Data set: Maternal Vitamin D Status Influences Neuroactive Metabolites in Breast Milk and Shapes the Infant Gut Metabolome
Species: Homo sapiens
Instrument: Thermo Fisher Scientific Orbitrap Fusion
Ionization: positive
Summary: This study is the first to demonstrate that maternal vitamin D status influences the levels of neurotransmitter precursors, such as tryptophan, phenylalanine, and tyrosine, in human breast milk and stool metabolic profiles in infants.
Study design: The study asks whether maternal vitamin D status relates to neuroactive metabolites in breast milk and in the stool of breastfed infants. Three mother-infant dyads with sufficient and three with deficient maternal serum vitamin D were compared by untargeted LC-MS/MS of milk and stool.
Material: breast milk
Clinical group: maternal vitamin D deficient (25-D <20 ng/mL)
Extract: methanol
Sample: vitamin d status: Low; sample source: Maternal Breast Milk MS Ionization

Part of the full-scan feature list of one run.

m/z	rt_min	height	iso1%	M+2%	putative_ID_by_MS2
285.0657	18.36	3.3e5	13	-
383.1751	18.39	2.8e5	-	-
393.2973	18.40	2.3e5	25	-
186.9562	18.48	3.8e5	-	-
111.0203	18.52	3.2e5	-	-
139.9879	18.52	2.7e5	-	-
186.9562	18.54	4.5e5	-	-
111.0203	18.64	3.3e5	-	-
186.9562	18.70	4.3e5	-	-
186.9562	18.75	4.3e5	-	-
190.1339	18.76	1.7e5	-	-
209.1536	18.79	1.8e5	15	-
186.9562	18.93	4.4e5	-	-
111.0203	18.93	3.2e5	-	-
311.1852	18.96	2.2e5	20	-	C17H27O5+
327.0078	19.05	9.4e5	10	96
331.0020	19.07	2.8e5	12	11
422.3203	19.25	1.5e5	-	-
393.2850	19.26	2.5e6	21	2
376.2585	19.27	8.9e6	20	2	C21H34N3O3+
398.2409	19.27	6.6e5	23	-
237.1065	19.27	2.2e5	22	-
236.1063	19.27	1.3e5	32	-
182.0092	19.31	6.8e5	9	9
421.3168	19.32	5.9e5	-	-
186.9562	19.42	4.4e5	-	-
186.9562	19.52	4.0e5	-	-
186.9562	19.59	4.1e5	-	-
111.0203	19.62	3.1e5	-	-
139.9879	19.62	2.6e5	-	-
186.9562	19.64	4.1e5	-	-
111.0203	19.85	3.0e5	-	-
129.0546	19.90	1.2e5	-	-
186.9562	19.92	4.0e5	-	-
111.0203	19.92	3.0e5	-	-
186.9562	19.94	3.9e5	-	-
111.0203	19.98	3.2e5	-	-
198.1852	20.04	4.5e5	-	-
111.0203	20.04	3.0e5	-	-
111.0203	20.27	3.3e5	-	-
139.9879	20.30	2.5e5	-	-
111.0203	20.39	3.4e5	-	-
111.0203	20.45	3.2e5	-	-
186.9562	20.54	3.9e5	-	-
129.0546	20.55	1.3e5	-	-
111.0203	20.60	3.2e5	-	-
111.0203	20.63	3.3e5	-	-
186.9562	20.65	3.6e5	-	-
129.0546	20.65	1.3e5	-	-
478.2923	20.70	2.3e5	-	-
111.0203	20.72	3.1e5	-	-
129.0546	20.76	1.3e5	-	-
520.3392	20.77	1.4e5	30	5
129.0546	20.87	1.2e5	-	-
111.0203	20.92	3.3e5	-	-
129.0546	20.99	1.3e5	-	-
229.0859	20.99	1.3e5	16	-
129.0546	21.07	1.3e5	-	-
129.0546	21.23	1.3e5	-	-
111.0203	21.30	3.1e5	-	-
129.0546	21.30	1.3e5	-	-
313.0970	21.33	2.7e5	-	-
439.2374	21.34	3.4e5	-	-
311.1263	21.35	1.8e5	16	40
139.9879	21.36	2.6e5	-	-
416.3731	21.38	1.7e5	-	-
129.0546	21.47	1.4e5	-	-
139.9879	21.56	2.6e5	-	-
136.0216	21.69	1.6e5	-	-
129.0546	21.70	1.5e5	-	-
111.0203	21.72	3.4e5	-	-
129.0546	21.82	1.4e5	-	-
149.0233	21.85	1.2e5	-	-
139.9879	21.94	2.4e5	-	-
136.0216	22.03	1.6e5	-	-	C7H6NS+
129.0546	22.09	1.5e5	-	-
111.0203	22.15	3.2e5	-	-
111.0203	22.21	3.2e5	-	-
338.3417	22.27	1.8e5	-	-	C22H43NO [M+H]+
139.9879	22.31	2.5e5	-	-
111.0203	22.35	3.2e5	-	-
267.1719	22.42	2.6e5	-	-
129.0546	22.46	1.5e5	-	-
211.1805	22.51	1.6e5	13	-
111.0203	22.54	3.3e5	-	-
112.0180	22.54	1.4e5	-	-
136.0216	22.60	1.6e5	-	-	C7H6NS+
139.9879	22.66	2.5e5	-	-
129.0546	22.67	1.5e5	-	-
111.0203	22.69	3.5e5	-	-
235.1692	22.73	2.8e5	17	-	C15H23O2+
111.0203	22.89	3.4e5	-	-
139.9879	22.91	2.6e5	-	-
129.0546	22.92	1.5e5	-	-
139.9879	23.03	2.5e5	-	-
186.9563	23.24	1.7e5	-	-
111.0203	23.34	3.3e5	-	-
111.0203	23.38	3.3e5	-	-
111.0203	23.42	3.3e5	-	-
399.2503	23.50	3.2e5	22	3	Tri(butoxyethyl)phosphate, C18H39O7P [M+H]+
111.0203	23.61	3.3e5	-	-
129.0546	23.77	1.6e5	-	-
313.1433	23.78	1.6e5	22	-	C19H21O4+
111.0203	23.80	3.3e5	-	-
136.0216	23.81	1.3e5	-	-
111.0203	23.84	3.2e5	-	-
111.0203	23.89	3.5e5	-	-
139.9879	23.92	2.7e5	-	-
297.2423	23.94	1.9e5	20	-
279.2318	23.97	1.3e5	20	-
111.0203	24.00	3.5e5	-	-
279.1590	24.22	3.4e5	18	-
149.0233	24.22	2.3e5	8	-
129.0546	24.27	1.6e5	-	-
393.2972	24.28	6.9e5	26	3
339.1576	24.28	2.4e5	16	41
139.9879	24.32	2.5e5	-	-
111.0203	24.42	3.3e5	-	-
112.0180	24.43	1.3e5	-	-
283.2631	24.54	1.6e5	-	-
111.0203	24.58	3.3e5	-	-
111.0203	24.67	3.3e5	-	-
285.2423	24.86	2.2e5	21	-
331.2129	24.86	1.7e5	39	-
303.2529	24.86	1.2e5	17	-
221.1165	24.86	2.4e5	25	-
129.0546	24.88	1.4e5	-	-
111.0203	24.95	2.9e5	-	-
111.0203	25.04	3.2e5	-	-
139.9878	25.04	2.4e5	-	-
136.0216	25.04	1.3e5	-	-	C7H6NS+
111.0203	25.07	3.2e5	-	-
139.9879	25.10	2.3e5	-	-
129.0546	25.13	1.5e5	-	-
111.0203	25.17	2.9e5	-	-
221.1166	25.26	1.6e5	27	-
124.0869	25.29	1.2e5	-	-
124.0869	25.38	1.2e5	-	-
111.0203	25.48	3.6e5	-	-
129.0546	25.54	1.3e5	-	-
124.0869	25.61	1.2e5	-	-
136.0216	25.66	1.3e5	-	-	C7H6NS+
129.0546	25.77	1.3e5	-	-
124.0869	25.81	1.3e5	-	-	C6H10N3+
124.0870	25.85	1.3e5	-	-
144.9821	25.86	1.4e5	-	-
475.3991	25.87	3.3e5	29	7
124.0870	25.87	1.3e5	-	-
124.0869	25.94	1.2e5	-	-
136.0216	25.96	1.2e5	-	-
124.0870	25.97	1.4e5	-	-
144.9821	26.00	1.4e5	-	-
111.0203	26.04	3.0e5	-	-
124.0871	26.04	1.3e5	-	-	C6H10N3+
136.0216	26.04	1.3e5	-	-
124.0869	26.06	1.4e5	-	-	C6H10N3+
144.9822	26.18	1.3e5	-	-
136.0216	26.22	1.3e5	-	-	C7H6NS+
144.9821	26.23	1.5e5	-	-
124.0869	26.25	1.4e5	-	-
136.0216	26.28	1.3e5	-	-	C7H6NS+
144.9821	26.31	1.5e5	-	-
124.0869	26.32	1.4e5	-	-
124.0870	26.35	1.4e5	-	-
144.9821	26.40	1.5e5	-	-
136.0216	26.43	1.3e5	-	-
139.9879	26.50	1.8e5	-	-
136.0217	26.52	1.2e5	-	-
136.0216	26.53	1.3e5	-	-
136.0216	26.64	1.3e5	-	-
136.0216	26.67	1.3e5	-	-	C7H6NS+
111.0203	26.75	2.6e5	-	-
433.2981	26.76	2.6e5	18	-
139.9879	26.76	1.8e5	-	-
144.9821	26.76	1.6e5	-	-
111.0203	26.78	2.6e5	-	-
136.0216	26.79	1.3e5	-	-
144.9821	26.83	1.6e5	-	-
136.0216	26.91	1.4e5	-	-	C7H6NS+
136.0216	26.96	1.5e5	-	-	C7H6NS+
111.0203	27.00	2.3e5	-	-
144.9821	27.02	1.7e5	-	-
111.0203	27.03	2.4e5	-	-
124.0871	27.06	1.6e5	-	-
136.0216	27.06	1.4e5	-	-	C7H6NS+
139.9880	27.06	1.4e5	-	-
144.9821	27.13	1.6e5	-	-
124.0869	27.16	1.8e5	-	-	C6H10N3+
144.9821	27.17	1.7e5	-	-
136.0216	27.18	1.4e5	-	-	C7H6NS+
139.9879	27.22	1.3e5	-	-
136.0216	27.32	1.5e5	-	-
139.9879	27.33	1.3e5	-	-
136.0216	27.39	1.5e5	-	-
235.1322	27.42	1.7e5	-	-
313.2732	27.43	2.4e6	18	2	C19H37O3+
331.2842	27.44	5.3e5	22	3	C19H39O4+
359.2443	27.50	1.2e5	46	-
124.0869	27.53	1.5e5	-	-
111.0203	27.56	1.5e5	-	-
111.0203	27.59	1.6e5	-	-
136.0216	27.64	1.4e5	-	-	C7H6NS+
124.0869	27.65	1.9e5	-	-
124.0869	27.74	1.8e5	-	-
111.0203	27.75	1.3e5	-	-
124.0869	27.80	1.9e5	-	-
136.0216	27.81	1.7e5	-	-
111.0203	27.87	1.2e5	-	-
313.2737	27.90	1.8e5	21	-
339.2894	27.90	1.5e5	24	-
426.3580	27.91	2.9e5	-	-
603.4819	27.91	1.4e5	-	-
124.0869	28.07	1.9e5	-	-
144.9821	28.07	1.9e5	-	-
601.4851	28.10	1.9e6	36	6
643.5866	28.10	1.5e5	-	-
136.0216	28.21	2.4e5	-	-	C7H6NS+
124.0869	28.21	2.3e5	-	-
426.3581	28.22	2.8e5	-	-
111.0203	28.37	1.3e5	-	-
124.0869	28.38	2.1e5	-	-
124.0869	28.57	2.3e5	-	-
144.9821	28.60	2.3e5	-	-
136.0215	28.75	3.2e5	-	-
144.9821	28.77	2.2e5	-	-
124.0869	28.78	2.2e5	-	-
124.0869	28.80	2.3e5	-	-
144.9821	28.95	2.3e5	-	-
136.0215	28.96	3.7e5	8	-	C7H6NS+
124.0869	28.96	2.3e5	8	-	C6H10N3+
124.0869	29.08	2.2e5	-	-	C6H10N3+
124.0870	29.09	2.0e5	-	-
136.0215	29.20	3.3e5	-	-	C7H6NS+
111.0203	29.45	1.3e5	-	-
393.2975	29.58	5.0e5	-	-
144.9821	29.58	2.0e5	-	-
394.3009	29.63	1.2e5	-	-
111.0203	29.70	1.7e5	-	-
136.0215	29.73	3.9e5	-	-	C7H6NS+
144.9821	29.73	2.4e5	-	-
111.0203	29.73	1.6e5	-	-
124.0869	29.84	2.1e5	-	-
111.0203	29.84	1.7e5	-	-
111.0203	29.87	1.9e5	-	-
136.0215	29.89	3.7e5	-	-	C7H6NS+
124.0869	29.89	2.2e5	-	-
111.0203	29.89	2.1e5	-	-
136.0215	29.95	3.6e5	-	-	C7H6NS+
144.9821	29.95	2.5e5	-	-
111.0203	29.96	2.0e5	-	-
139.9879	29.98	1.3e5	-	-
111.0203	30.02	2.6e5	-	-
146.9803	30.04	1.3e5	-	-
136.0215	30.05	3.9e5	-	-	C7H6NS+
144.9821	30.05	2.6e5	-	-
124.0869	30.05	2.6e5	-	-
139.9879	30.08	1.6e5	-	-
124.0869	30.12	2.3e5	-	-
139.9879	30.12	1.3e5	-	-
111.0203	30.12	1.6e5	-	-
139.9879	30.18	1.3e5	-	-
111.0203	30.20	2.2e5	-	-
124.0869	30.21	1.9e5	-	-
139.9879	30.21	1.4e5	-	-
144.9821	30.28	2.1e5	-	-
124.0869	30.29	2.3e5	-	-
111.0203	30.32	2.4e5	-	-
136.0216	30.37	2.3e5	-	-
111.0203	30.41	2.3e5	-	-
124.0869	30.47	2.2e5	-	-
136.0215	30.47	3.7e5	-	-
144.9821	30.47	2.5e5	-	-
111.0203	30.48	2.4e5	-	-
124.0869	30.49	2.2e5	-	-
136.0215	30.52	3.1e5	-	-
111.0203	30.53	2.6e5	-	-
136.0215	30.56	4.1e5	-	-
139.9879	30.58	1.6e5	5	-
124.0869	30.66	2.0e5	-	-
136.0215	30.67	4.1e5	-	-
139.9879	30.67	1.6e5	-	-
111.0204	30.69	1.6e5	-	-
139.9879	30.72	1.3e5	-	-
111.0203	30.73	2.4e5	-	-
136.0216	30.76	3.4e5	-	-
136.0215	30.79	4.2e5	8	-	C7H6NS+
144.9821	30.79	2.4e5	-	-
124.0869	30.79	2.2e5	-	-
139.9879	30.79	1.4e5	-	-
139.9880	30.80	1.3e5	-	-
111.0203	30.83	3.7e5	-	-
124.0869	30.84	2.1e5	-	-
111.0203	30.93	2.2e5	-	-
139.9879	30.94	1.5e5	-	-
136.0215	30.97	4.0e5	-	-	C7H6NS+
601.4854	30.97	1.2e6	44	11
139.9879	30.97	2.2e5	4	-
111.0203	30.99	2.7e5	-	-
124.0869	30.99	2.3e5	-	-
139.9879	31.02	1.4e5	-	-
124.0869	31.07	1.6e5	-	-
139.9879	31.13	1.5e5	-	-
111.0203	31.13	2.7e5	-	-
144.9821	31.13	2.5e5	-	-
124.0869	31.13	2.4e5	-	-
136.0215	31.15	3.5e5	-	-
111.0203	31.15	3.2e5	-	-
139.9879	31.19	1.4e5	-	-
111.0203	31.23	2.4e5	-	-
111.0203	31.27	3.2e5	-	-
601.4855	31.30	9.9e5	44	9
136.0215	31.30	4.2e5	-	-
124.0869	31.30	2.4e5	-	-
144.9823	31.35	1.4e5	-	-
111.0205	31.38	1.3e5	-	-
111.0203	31.39	2.7e5	-	-
139.9879	31.45	2.0e5	-	-
124.0869	31.45	2.0e5	-	-
136.0215	31.46	3.5e5	-	-	C7H6NS+
139.9879	31.55	1.8e5	5	37
136.0215	31.56	3.4e5	-	-	C7H6NS+
144.9821	31.56	2.4e5	-	-
124.0870	31.56	2.1e5	-	-
139.9879	31.57	1.5e5	-	-
111.0204	31.59	1.5e5	-	-
124.0870	31.62	1.5e5	-	-
111.0204	31.63	1.8e5	-	-
139.9879	31.67	2.1e5	-	-
601.4855	31.68	1.1e6	44	10
111.0203	31.69	2.6e5	-	-
111.0203	31.73	2.5e5	-	-
136.0215	31.73	3.5e5	-	-	C7H6NS+
144.9821	31.73	2.3e5	-	-
111.0203	31.76	3.4e5	-	-
111.0203	31.83	2.1e5	-	-
124.0869	31.84	2.2e5	-	-
139.9879	31.86	1.6e5	-	-
111.0203	31.94	2.7e5	-	-
563.4667	31.95	3.0e5	43	7
139.9879	31.95	1.8e5	-	-
585.4486	31.95	1.4e5	42	-
136.0215	32.01	3.2e5	-	-	C7H6NS+
111.0203	32.01	3.1e5	-	-
144.9821	32.01	2.3e5	-	-
124.0869	32.01	1.8e5	-	-
139.9879	32.03	1.4e5	-	-
601.4856	32.06	8.5e5	45	10
563.4666	32.06	4.0e5	41	9
139.9879	32.06	1.7e5	-	-
394.3009	32.06	1.7e5	-	-
585.4486	32.06	1.5e5	-	-
139.9879	32.16	1.8e5	-	-
136.0215	32.20	2.6e5	-	-
144.9821	32.20	2.5e5	-	-
139.9879	32.21	1.6e5	-	-
111.0203	32.30	2.6e5	-	-
601.4856	32.32	9.7e5	44	9
563.4667	32.32	5.4e5	41	10
139.9879	32.32	2.2e5	-	-
585.4486	32.32	2.0e5	38	8
111.0204	32.32	1.3e5	-	-
111.0203	32.38	2.1e5	-	-
136.0215	32.45	3.6e5	-	-
144.9821	32.45	2.8e5	-	-
433.2984	32.45	2.7e5	19	9
338.3418	32.45	1.6e5	29	-
146.9803	32.45	1.2e5	-	-
111.0203	32.47	3.4e5	-	-
139.9879	32.49	1.7e5	-	-
124.0869	32.50	2.4e5	-	-
144.9821	32.57	2.4e5	-	-
136.0216	32.65	3.1e5	-	-
111.0203	32.67	2.6e5	-	-
136.0216	32.67	1.9e5	-	-
139.9879	32.70	1.8e5	5	-
139.9879	32.72	2.3e5	-	-
111.0203	32.74	2.3e5	-	-
601.4855	32.79	8.9e5	46	9
433.2983	32.79	3.0e5	-	-
393.2975	32.80	6.0e5	26	4
563.4666	32.82	4.0e5	51	-	C35H63O5+
111.0203	32.83	3.4e5	-	-
136.0215	32.83	2.9e5	-	-
144.9821	32.83	2.5e5	6	-
124.0869	32.83	2.1e5	-	-
139.9879	33.00	1.7e5	-	-
564.4702	33.00	1.6e5	-	-
111.0203	33.02	1.8e5	-	-
144.9823	33.04	1.3e5	-	-
111.0203	33.06	2.6e5	-	-
124.0869	33.06	1.9e5	-	-
111.0204	33.11	2.0e5	-	-
338.3416	33.20	9.0e5	25	3
601.4857	33.20	7.6e5	43	9
563.4667	33.20	3.1e5	41	9
136.0215	33.20	2.6e5	-	-
433.2984	33.20	1.7e5	21	-
585.4487	33.20	1.3e5	39	-
139.9879	33.21	1.7e5	-	-
111.0202	33.26	2.3e5	-	-
